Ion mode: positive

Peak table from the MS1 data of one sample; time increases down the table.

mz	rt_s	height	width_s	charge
373.118	230	5.7e1	4	-
414.076	230	5.1e1	3	-
675.113	230	4.6e1	3	-
459.059	230	3.4e1	3	-
174.968	231	6.8e1	5	-
482.046	231	4.3e1	4	1
308.106	232	5.1e1	3	-
877.182	233	9.0e1	3	1
423.076	233	7.6e1	2	-
382.097	233	5.3e1	4	-
398.109	233	5.1e1	3	-
269.057	233	4.8e1	3	-
403.114	233	4.6e1	4	-
383.123	233	5.4e1	4	-
381.108	233	5.1e1	4	-
154.989	237	3.6e1	7	-
741.212	238	1.2e2	3	1
441.043	238	1.4e2	3	-
411.082	238	1.1e2	4	-
741.224	238	1.0e2	5	1
208.069	238	9.9e1	2	-
811.138	238	9.8e1	2	1
224.065	238	7.5e1	3	-
611.154	238	4.5e1	3	-
425.079	239	1.2e2	4	-
409.106	239	9.9e1	3	-
433.107	239	9.3e1	3	-
810.135	239	7.5e1	3	-
338.004	239	4.8e1	3	-
369.113	239	3.3e1	4	-
530.208	240	1.3e2	3	-
441.115	240	5.7e1	3	-
843.328	240	3.5e1	4	-
189.123	240	3.5e1	4	-
387.196	241	5.2e1	2	-
354.117	242	3.6e1	3	-
186.955	243	6.2e1	14	-
354.113	250	6.7e1	4	1
207.064	250	6.7e1	4	-
193.053	252	3.3e1	3	-
476.305	253	4.7e1	3	-
102.012	253	3.8e1	12	-
130.007	253	5.7e1	10	-
154.988	254	3.9e1	10	-
434.111	256	4.5e1	4	-
340.154	256	1.3e2	5	-
597.174	256	1.0e2	4	-
417.071	256	7.4e1	4	-
127.037	257	7.5e1	4	-
417.065	257	5.4e1	5	-
162.053	257	5.1e1	3	-
345.114	257	3.5e1	4	-
376.038	258	4.3e1	4	-
237.189	260	9.2e1	3	-
575.175	261	1.1e2	5	-
344.147	261	3.5e1	2	-
741.220	262	8.8e1	4	1
207.136	263	6.0e1	3	-
520.330	263	4.5e1	3	-
369.187	263	3.6e1	4	-
443.293	264	8.0e1	3	-
154.991	265	3.6e1	9	-
512.197	265	5.0e1	4	-
741.213	266	5.0e1	4	-
219.098	266	3.8e1	2	-
800.331	268	5.6e1	4	-
206.050	268	3.6e1	4	-
130.063	268	8.8e1	3	-
452.027	268	5.3e1	3	-
224.072	268	4.6e1	2	-
421.011	268	4.4e1	6	-
514.211	268	3.9e1	4	-
799.342	269	1.1e2	5	-
423.050	269	9.3e1	5	-
111.983	271	4.2e1	8	-
102.015	272	4.9e1	3	-
741.217	272	5.1e1	4	-
165.124	272	4.8e1	4	-
225.144	273	1.0e2	3	-
440.109	273	1.1e2	4	-
441.120	273	5.1e1	4	-
189.127	273	3.2e1	4	-
528.052	276	7.7e1	4	-
632.077	276	6.8e1	5	-
674.114	277	5.0e1	4	-
582.162	277	3.6e1	4	-
141.958	279	8.0e1	24	-
102.013	279	4.5e1	35	-
503.180	280	6.3e1	4	-
219.099	281	7.5e1	5	-
512.202	284	4.1e1	6	-
374.141	285	5.1e1	4	-
182.974	287	3.4e1	3	-
186.955	287	8.2e1	16	-
154.991	287	4.0e1	17	-
464.203	287	3.3e1	4	-
436.176	288	1.2e2	3	-
155.068	288	4.8e1	4	-
464.210	288	3.8e1	4	-
111.981	288	3.6e1	11	-
355.110	288	3.5e1	4	-
450.195	289	5.3e1	4	-
188.108	289	3.2e1	3	-
154.986	290	4.7e1	9	-
436.026	293	1.4e2	3	-
512.197	293	1.4e2	5	-
803.130	293	5.7e1	3	-
440.000	293	3.8e1	4	-
602.055	293	3.3e1	4	-
527.102	293	9.4e1	3	-
706.124	293	9.3e1	9	-
700.153	293	8.9e1	4	-
426.153	293	8.8e1	3	-
1079.158	293	7.8e1	4	-
1386.290	293	7.8e1	3	1
1143.198	293	5.4e1	4	-
324.079	293	4.4e1	4	-
335.056	293	4.0e1	6	-
367.015	293	3.6e1	4	-
633.100	294	1.3e2	4	-
679.146	294	1.3e2	4	-
680.148	294	1.0e2	4	-
1414.225	294	1.0e2	3	-
1059.147	294	9.9e1	4	-
987.194	294	9.8e1	4	1
1038.265	294	8.2e1	4	1
394.011	294	7.9e1	5	-
545.122	294	7.3e1	4	-
229.973	294	7.2e1	10	-
355.067	294	7.1e1	8	-
369.093	294	5.4e1	4	-
1072.155	294	4.8e1	5	-
1061.157	294	4.8e1	3	-
499.074	294	4.5e1	5	-
1419.252	294	4.5e1	4	-
696.159	294	4.2e1	5	-
809.321	294	4.1e1	3	-
547.139	294	3.9e1	4	-
743.087	294	3.8e1	3	-
357.078	294	3.6e1	6	-
383.100	294	1.2e2	4	-
363.064	294	1.1e2	6	-
704.141	294	7.6e1	5	-
503.111	294	7.1e1	4	-
619.066	294	6.9e1	4	1
663.115	294	6.2e1	5	-
1413.229	294	6.0e1	3	-
601.054	294	5.9e1	5	-
437.031	294	4.0e1	6	-
207.289	294	3.8e1	3	-
517.130	295	1.3e2	6	-
719.105	295	1.1e2	5	1
1073.154	295	8.8e1	4	-
733.088	295	5.4e1	4	-
825.312	295	4.5e1	8	1
776.074	295	3.3e1	4	-
327.067	295	7.6e1	4	-
469.182	295	7.4e1	5	-
412.004	295	7.2e1	5	-
351.010	295	6.2e1	3	-
356.069	295	3.6e1	5	-
365.166	296	7.1e1	4	-
469.176	297	5.9e1	4	-
679.136	298	6.5e1	5	-
339.067	298	1.2e2	9	-
396.004	298	6.4e1	3	-
739.079	298	5.3e1	3	-
718.064	298	3.9e1	2	-
732.074	298	3.5e1	2	-
743.075	298	3.2e1	3	-
365.039	299	1.3e2	11	-
437.017	299	4.1e1	4	-
403.000	299	3.5e1	4	-
707.133	299	3.2e1	5	-
372.126	299	8.3e1	6	-
397.005	299	7.2e1	7	-
326.063	299	4.5e1	3	-
529.015	299	4.1e1	6	-
386.143	299	3.5e1	4	-
371.200	301	3.5e1	4	-
209.154	301	4.4e1	4	-
182.189	304	7.4e1	5	-
130.007	304	6.5e1	9	-
191.034	305	3.7e1	4	-
154.988	306	4.2e1	8	-
335.056	307	4.5e1	5	-
317.051	307	3.3e1	4	-
186.954	307	7.6e1	12	-
559.203	307	4.1e1	5	-
207.136	308	3.4e1	4	-
612.103	308	3.6e1	4	-
186.957	310	7.1e1	4	-
154.985	310	4.5e1	9	-
124.111	312	9.0e1	5	-
408.106	312	7.4e1	4	-
204.088	312	6.5e1	5	-
518.021	313	1.1e2	5	-
188.109	313	8.6e1	6	-
209.151	313	4.7e1	5	-
502.054	313	3.5e1	4	-
